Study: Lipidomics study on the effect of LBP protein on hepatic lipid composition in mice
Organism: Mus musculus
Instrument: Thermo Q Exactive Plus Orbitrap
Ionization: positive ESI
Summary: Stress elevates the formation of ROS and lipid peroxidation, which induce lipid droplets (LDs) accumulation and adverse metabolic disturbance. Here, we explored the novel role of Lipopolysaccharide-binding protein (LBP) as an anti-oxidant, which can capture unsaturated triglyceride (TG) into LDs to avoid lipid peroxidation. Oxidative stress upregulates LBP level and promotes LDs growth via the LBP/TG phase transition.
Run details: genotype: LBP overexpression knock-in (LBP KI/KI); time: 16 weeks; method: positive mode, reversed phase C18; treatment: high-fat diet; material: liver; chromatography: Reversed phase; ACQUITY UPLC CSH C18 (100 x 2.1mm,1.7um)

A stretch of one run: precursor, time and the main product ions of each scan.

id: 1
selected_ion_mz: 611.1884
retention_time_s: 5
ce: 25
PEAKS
575.5027 [23.07]
419.9956 [13.90]
416.0404 [12.15]
356.0716 [100.00]
355.0719 [71.39]
337.2752 [12.43]
313.2758 [16.41]
300.0620 [20.36]
299.0639 [27.03]
286.0134 [14.99]
285.0112 [20.41]
240.0967 [16.65]
239.0960 [32.89]
91.0582 [13.96]

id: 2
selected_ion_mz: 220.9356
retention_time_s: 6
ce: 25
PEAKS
179.9039 [2.46]
161.1332 [2.20]
95.0866 [2.30]
93.0708 [3.01]
90.9776 [100.00]

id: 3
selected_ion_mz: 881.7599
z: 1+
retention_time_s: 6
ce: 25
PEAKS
881.7581 [100.00]
829.8225 [1.34]
625.5159 [5.88]
603.5365 [4.45]
599.5021 [9.36]
580.5397 [2.48]
579.5328 [1.89]
577.5200 [6.20]
484.4561 [1.39]
228.1492 [1.22]
144.8965 [1.20]
119.8622 [1.30]
97.9705 [2.84]
95.0871 [1.76]

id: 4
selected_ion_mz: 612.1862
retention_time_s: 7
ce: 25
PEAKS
577.5187 [15.17]
576.5106 [14.38]
417.0371 [11.82]
357.0698 [100.00]
356.0707 [26.93]
355.0706 [63.62]
313.2757 [20.48]
301.0600 [14.87]
299.0634 [22.94]
287.0089 [10.69]
285.0121 [16.21]
239.0952 [25.22]
167.0564 [9.72]
91.0583 [13.23]

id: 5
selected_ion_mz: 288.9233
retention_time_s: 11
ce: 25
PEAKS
265.9312 [3.10]
226.7450 [4.11]
220.9356 [50.63]
90.9776 [100.00]

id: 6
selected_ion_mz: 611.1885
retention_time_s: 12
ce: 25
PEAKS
575.5059 [21.20]
419.9965 [10.00]
356.0720 [100.00]
355.0708 [63.87]
337.2762 [9.99]
313.2742 [18.27]
300.0644 [19.49]
299.0628 [25.90]
286.0111 [10.74]
285.0092 [17.83]
240.0963 [14.78]
239.0966 [26.15]
167.0565 [12.21]
91.0582 [14.38]

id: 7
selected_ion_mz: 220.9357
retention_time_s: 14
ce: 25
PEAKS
196.9874 [2.02]
179.9034 [2.97]
107.0864 [2.13]
90.9776 [100.00]

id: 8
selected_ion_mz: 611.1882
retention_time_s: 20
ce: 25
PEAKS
575.5081 [15.48]
419.9972 [11.49]
356.0723 [100.00]
355.0715 [67.33]
337.2756 [9.98]
313.2765 [11.76]
300.0640 [19.64]
299.0630 [17.69]
286.0114 [14.65]
285.0115 [18.38]
240.0966 [18.02]
239.0958 [28.96]
167.0565 [10.30]
91.0583 [13.22]

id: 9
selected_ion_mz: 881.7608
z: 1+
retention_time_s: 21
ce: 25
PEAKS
881.7583 [100.00]
625.5197 [5.51]
608.5616 [1.45]
603.5384 [3.52]
599.5049 [9.34]
580.5403 [1.93]
579.5332 [1.63]
577.5224 [5.50]
265.2569 [1.12]
168.0172 [0.92]
97.9704 [3.72]
81.0709 [0.96]

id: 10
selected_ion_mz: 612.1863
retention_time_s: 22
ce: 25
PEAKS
577.5210 [15.64]
420.9957 [11.85]
357.0699 [100.00]
356.0726 [32.59]
355.0709 [67.43]
313.2753 [15.48]
301.0617 [23.47]
299.0640 [17.15]
287.0090 [18.48]
285.0114 [19.19]
240.0970 [12.79]
239.0958 [30.66]
167.0558 [13.92]
91.0585 [16.48]

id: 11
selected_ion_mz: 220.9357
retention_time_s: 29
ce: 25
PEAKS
203.1808 [2.04]
203.1083 [2.11]
175.1127 [2.30]
119.0865 [2.19]
95.0866 [3.05]
90.9776 [100.00]

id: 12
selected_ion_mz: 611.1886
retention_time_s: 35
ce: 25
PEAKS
575.5025 [12.46]
419.9973 [11.08]
416.0389 [8.55]
356.0721 [100.00]
355.0710 [70.36]
313.2764 [8.75]
300.0630 [15.42]
299.0623 [19.53]
286.0111 [17.26]
285.0108 [16.61]
240.0970 [14.99]
239.0959 [28.81]
167.0562 [13.37]
91.0583 [13.12]

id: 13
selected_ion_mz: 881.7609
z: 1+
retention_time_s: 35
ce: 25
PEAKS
881.7589 [100.00]
739.1732 [0.94]
625.5208 [6.10]
608.5732 [1.20]
603.5369 [3.14]
599.5010 [8.85]
580.5411 [2.70]
579.5423 [1.70]
577.5191 [6.42]
376.8819 [0.94]
229.2038 [1.16]
113.0667 [0.83]
109.1022 [1.18]
97.9703 [3.08]

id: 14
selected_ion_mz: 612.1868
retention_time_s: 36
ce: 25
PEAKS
577.5217 [21.78]
576.5006 [13.23]
357.0689 [100.00]
356.0717 [38.26]
355.0715 [50.49]
339.2903 [13.39]
313.2755 [12.51]
301.0612 [17.66]
299.0654 [18.12]
287.0078 [15.19]
285.0122 [15.31]
241.0927 [12.00]
239.0963 [32.23]
91.0584 [11.11]

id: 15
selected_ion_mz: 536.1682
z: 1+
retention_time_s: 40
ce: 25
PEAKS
503.1067 [9.05]
415.0379 [29.69]
359.0292 [13.23]
344.9771 [11.27]
299.0630 [100.00]
299.0233 [3.01]
281.0506 [11.08]
239.0962 [9.20]
223.0645 [6.06]
167.0560 [24.61]
166.0069 [2.13]
149.0460 [9.06]
91.0581 [4.78]
75.8990 [2.11]

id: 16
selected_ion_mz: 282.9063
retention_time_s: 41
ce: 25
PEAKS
265.2174 [68.85]
247.2435 [57.15]
247.1703 [98.82]
232.9293 [88.33]
149.1331 [45.54]
135.1175 [62.62]
123.1173 [54.52]
121.1020 [55.08]
114.0930 [49.48]
107.0865 [45.21]
95.0863 [100.00]
89.0606 [58.75]
83.0863 [50.69]
81.0706 [80.92]

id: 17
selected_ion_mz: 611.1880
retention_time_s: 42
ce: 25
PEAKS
575.5023 [14.17]
416.0388 [11.43]
356.0715 [100.00]
355.0709 [76.12]
337.2748 [10.00]
313.2756 [10.94]
300.0637 [21.03]
299.0637 [27.34]
286.0110 [15.12]
285.0104 [24.29]
240.0980 [18.02]
239.0943 [29.17]
167.0570 [10.10]
91.0585 [16.36]

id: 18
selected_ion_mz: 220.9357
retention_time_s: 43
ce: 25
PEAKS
203.1800 [2.90]
203.1438 [2.06]
175.1120 [2.46]
168.9932 [2.25]
147.1173 [2.32]
137.0965 [2.04]
133.1018 [2.19]
95.0862 [2.58]
90.9776 [100.00]
81.0707 [2.24]

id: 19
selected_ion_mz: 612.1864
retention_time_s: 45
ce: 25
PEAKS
577.5172 [19.42]
357.0690 [100.00]
356.0735 [40.60]
355.0716 [60.30]
339.2900 [19.13]
313.2747 [19.75]
301.0615 [19.03]
299.0627 [23.13]
287.0049 [13.60]
285.0100 [20.43]
241.0941 [14.07]
240.0962 [13.40]
239.0954 [34.64]
91.0581 [19.70]

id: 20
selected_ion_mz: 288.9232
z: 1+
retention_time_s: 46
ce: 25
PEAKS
265.9328 [2.65]
220.9355 [50.49]
90.9776 [100.00]

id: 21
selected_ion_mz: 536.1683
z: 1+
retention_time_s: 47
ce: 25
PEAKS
503.1093 [8.07]
415.0390 [24.63]
359.0298 [12.62]
344.9788 [12.88]
299.0630 [100.00]
299.0236 [3.88]
281.0532 [10.09]
239.0957 [9.91]
228.9918 [2.88]
225.0430 [3.59]
223.0638 [4.69]
167.0558 [23.95]
149.0456 [7.06]
91.0582 [2.89]

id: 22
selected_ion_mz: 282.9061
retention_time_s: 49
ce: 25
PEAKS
265.2171 [72.61]
265.1810 [76.74]
247.2437 [72.66]
247.1698 [66.06]
232.9302 [78.08]
135.1176 [53.56]
133.0864 [54.21]
123.1175 [46.44]
109.1023 [77.91]
97.1021 [66.84]
95.0862 [100.00]
89.0606 [85.11]
83.0865 [64.32]
81.0709 [85.46]

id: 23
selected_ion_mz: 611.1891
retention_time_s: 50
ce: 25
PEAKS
575.5073 [20.63]
416.0371 [11.29]
356.0719 [100.00]
355.0708 [66.26]
337.2748 [12.90]
313.2749 [15.09]
300.0616 [17.72]
299.0629 [23.03]
286.0107 [16.54]
285.0106 [16.87]
240.0966 [18.12]
239.0963 [31.57]
167.0558 [13.62]
91.0582 [11.90]

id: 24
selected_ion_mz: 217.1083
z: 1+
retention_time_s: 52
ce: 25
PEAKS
217.1072 [100.00]
199.0970 [10.85]
173.0816 [69.63]
161.0813 [8.39]
155.0710 [62.45]
147.1172 [8.51]
143.0709 [47.73]
135.1173 [8.40]
133.1016 [9.97]
129.0554 [13.22]
125.0604 [7.86]
121.1021 [8.16]
111.0448 [34.69]
97.0656 [9.30]

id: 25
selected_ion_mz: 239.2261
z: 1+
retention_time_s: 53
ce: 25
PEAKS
102.1286 [100.00]

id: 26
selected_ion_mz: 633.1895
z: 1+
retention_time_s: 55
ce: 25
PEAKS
365.1069 [28.76]
291.0711 [100.00]
159.0285 [66.46]

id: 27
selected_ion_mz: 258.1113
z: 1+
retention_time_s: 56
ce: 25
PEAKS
258.1113 [34.25]
184.0742 [5.60]
125.0006 [4.41]
104.1079 [100.00]
86.0974 [2.96]

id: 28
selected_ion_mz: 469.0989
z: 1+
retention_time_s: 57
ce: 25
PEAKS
469.0990 [100.00]
344.0340 [1.59]
306.9951 [1.33]
288.9868 [1.23]
227.1355 [2.03]
201.9342 [0.99]
185.9612 [1.52]
175.0025 [47.24]
126.0226 [5.15]

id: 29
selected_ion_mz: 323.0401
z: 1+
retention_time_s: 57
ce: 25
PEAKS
323.0392 [100.00]
305.1722 [3.08]
287.1613 [3.35]
287.1238 [4.22]
245.9750 [2.68]
239.1029 [3.10]
203.1022 [3.21]
191.0150 [4.28]
190.9977 [19.29]
168.0316 [2.51]
162.1131 [2.53]
161.0920 [3.57]
144.0660 [4.50]
142.0864 [7.51]

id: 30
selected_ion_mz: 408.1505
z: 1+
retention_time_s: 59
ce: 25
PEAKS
140.0687 [100.00]

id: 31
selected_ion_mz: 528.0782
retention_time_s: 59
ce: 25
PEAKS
201.9344 [11.91]
185.9606 [100.00]

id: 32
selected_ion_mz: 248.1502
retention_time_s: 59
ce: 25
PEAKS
248.1501 [100.00]
189.0764 [19.21]
171.0657 [0.95]
145.0500 [5.97]
144.1026 [1.85]
105.0553 [1.43]
103.0398 [10.14]
98.9850 [2.47]
87.0448 [2.13]
85.0293 [46.12]

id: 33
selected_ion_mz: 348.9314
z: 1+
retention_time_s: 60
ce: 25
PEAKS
348.9316 [2.20]
201.9346 [100.00]
185.9606 [38.72]
140.0689 [6.36]

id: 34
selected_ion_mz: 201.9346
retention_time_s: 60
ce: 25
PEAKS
201.9346 [100.00]
185.1660 [2.27]
185.0817 [3.34]
184.1342 [2.13]
184.0978 [2.14]
184.0609 [1.53]
167.0716 [2.84]
160.0764 [4.46]
143.0320 [26.59]
142.9939 [3.40]
142.1232 [1.79]
142.0875 [1.32]
139.0759 [2.84]
84.9121 [7.04]

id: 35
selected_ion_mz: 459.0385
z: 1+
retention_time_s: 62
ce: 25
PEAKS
296.0671 [100.00]
236.9934 [29.37]
185.9604 [2.39]
104.1079 [38.62]
86.0971 [3.62]

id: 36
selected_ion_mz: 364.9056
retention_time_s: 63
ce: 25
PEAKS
347.0961 [4.47]
305.0859 [2.27]
203.0535 [9.67]
201.9346 [100.00]
194.1157 [3.30]

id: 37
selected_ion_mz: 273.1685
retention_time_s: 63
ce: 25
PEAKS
273.1679 [95.61]
156.0428 [100.00]

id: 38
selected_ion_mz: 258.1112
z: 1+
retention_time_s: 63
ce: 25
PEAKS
258.1112 [35.21]
184.0741 [6.11]
125.0006 [5.02]
104.1078 [100.00]
86.0973 [2.85]

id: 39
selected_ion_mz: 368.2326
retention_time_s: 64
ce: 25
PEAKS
368.2342 [100.00]
265.1689 [14.87]
254.7302 [2.26]
187.9577 [4.18]
101.0605 [3.65]

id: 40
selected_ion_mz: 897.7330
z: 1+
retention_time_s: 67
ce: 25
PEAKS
897.7321 [100.00]
719.5448 [2.35]
222.9881 [3.05]
207.0139 [1.87]
201.9346 [6.42]
168.0184 [2.28]
166.9512 [6.99]
94.0288 [2.28]

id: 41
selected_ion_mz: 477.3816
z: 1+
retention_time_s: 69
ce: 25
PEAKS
102.1285 [100.00]

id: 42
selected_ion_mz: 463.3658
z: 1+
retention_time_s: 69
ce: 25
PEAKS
463.3650 [2.52]
88.1129 [100.00]

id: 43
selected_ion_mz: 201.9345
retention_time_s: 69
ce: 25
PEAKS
201.9346 [100.00]
197.2037 [3.54]
185.1655 [10.52]
185.0817 [13.60]
184.1334 [5.69]
167.0709 [6.82]
160.0771 [3.97]
148.0191 [6.17]
143.0322 [3.22]
139.0758 [6.26]
118.9439 [3.37]
113.9646 [4.77]
84.9121 [3.78]

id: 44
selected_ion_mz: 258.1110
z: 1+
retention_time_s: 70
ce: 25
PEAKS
258.1110 [35.13]
184.0741 [5.96]
125.0005 [4.79]
104.1078 [100.00]
86.0973 [3.06]

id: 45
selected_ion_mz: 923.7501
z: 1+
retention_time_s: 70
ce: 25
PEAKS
923.7446 [100.00]
709.3399 [9.41]
578.5175 [8.44]
480.9108 [9.63]
352.8201 [9.12]
207.0134 [8.98]
201.9346 [27.51]
190.1212 [7.65]
166.9519 [18.01]

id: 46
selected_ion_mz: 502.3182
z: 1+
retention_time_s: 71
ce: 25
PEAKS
467.3782 [6.43]
313.2737 [6.99]
229.1448 [3.96]
184.0742 [2.10]
116.0715 [2.41]
88.1129 [100.00]

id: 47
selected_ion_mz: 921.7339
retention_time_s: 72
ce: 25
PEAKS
921.7324 [100.00]
818.0245 [10.95]
296.0729 [10.97]
230.0375 [16.99]
201.9347 [32.98]
167.9569 [14.48]
166.9513 [34.67]
148.8886 [10.00]

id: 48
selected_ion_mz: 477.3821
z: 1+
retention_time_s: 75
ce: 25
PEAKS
102.1286 [100.00]

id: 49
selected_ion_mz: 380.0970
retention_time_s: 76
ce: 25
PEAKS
380.0967 [100.00]
296.0679 [6.02]
260.0541 [6.78]
236.9929 [4.81]
228.7917 [2.83]
182.8927 [2.15]
165.9677 [3.39]
104.1079 [4.46]
102.1285 [4.87]
92.9152 [2.18]

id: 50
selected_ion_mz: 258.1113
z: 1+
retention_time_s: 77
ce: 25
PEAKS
258.1113 [35.67]
184.0741 [5.96]
125.0006 [5.05]
104.1078 [100.00]
86.0973 [3.09]

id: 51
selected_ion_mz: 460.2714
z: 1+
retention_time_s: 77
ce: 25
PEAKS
415.2129 [10.13]
281.1397 [6.26]
147.0657 [4.42]
135.0811 [28.37]
129.0556 [3.76]
119.0863 [100.00]

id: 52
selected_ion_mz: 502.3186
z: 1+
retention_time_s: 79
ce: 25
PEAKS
502.3244 [3.68]
467.3771 [20.65]
402.9261 [2.65]
382.7831 [2.64]
313.2752 [22.29]
229.1432 [11.35]
201.9347 [3.23]
109.1024 [3.89]
98.0767 [2.24]
88.1130 [100.00]

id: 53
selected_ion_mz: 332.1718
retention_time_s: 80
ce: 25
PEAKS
332.1706 [100.00]
308.9016 [3.46]
291.0714 [3.08]
273.0975 [7.36]
255.0860 [13.49]
213.0764 [9.63]
201.9339 [8.68]
171.0654 [34.20]
159.0284 [8.27]
153.0552 [8.13]
135.0446 [8.49]
125.0603 [3.73]
85.0291 [18.51]

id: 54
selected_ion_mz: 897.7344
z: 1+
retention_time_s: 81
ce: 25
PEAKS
897.7327 [100.00]
760.3234 [2.51]
657.3043 [2.49]
377.7033 [2.51]
346.3371 [2.44]
297.7827 [2.12]
222.9884 [3.79]
201.9335 [3.12]
166.9523 [3.31]

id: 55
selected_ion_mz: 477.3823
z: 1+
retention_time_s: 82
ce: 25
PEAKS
135.0037 [2.00]
102.1287 [100.00]

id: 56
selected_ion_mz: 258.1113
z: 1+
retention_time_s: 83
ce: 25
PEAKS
258.1116 [34.79]
184.0742 [5.94]
125.0006 [4.80]
104.1079 [100.00]
86.0973 [3.01]

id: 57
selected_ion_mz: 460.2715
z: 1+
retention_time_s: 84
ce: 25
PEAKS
425.3252 [4.62]
415.2134 [8.39]
313.2727 [3.88]
281.1397 [5.72]
135.0810 [25.83]
129.0550 [4.35]
119.0862 [100.00]

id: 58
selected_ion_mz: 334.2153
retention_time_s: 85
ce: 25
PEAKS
334.2131 [81.49]
315.2622 [42.24]
263.9079 [39.25]
226.8044 [79.18]
226.7789 [100.00]

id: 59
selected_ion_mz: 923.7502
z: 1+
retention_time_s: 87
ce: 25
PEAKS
923.7477 [100.00]
486.7088 [12.98]
361.9266 [12.65]
316.8531 [12.77]
229.0023 [16.78]
222.9902 [15.45]
201.9352 [16.60]
112.8970 [11.80]
110.9236 [11.71]
104.1077 [19.51]

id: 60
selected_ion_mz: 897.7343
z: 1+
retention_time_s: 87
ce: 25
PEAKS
897.7329 [100.00]
544.5028 [3.26]
222.9884 [3.50]
201.9348 [3.20]
199.0526 [3.30]
144.8841 [3.27]
83.9249 [2.77]
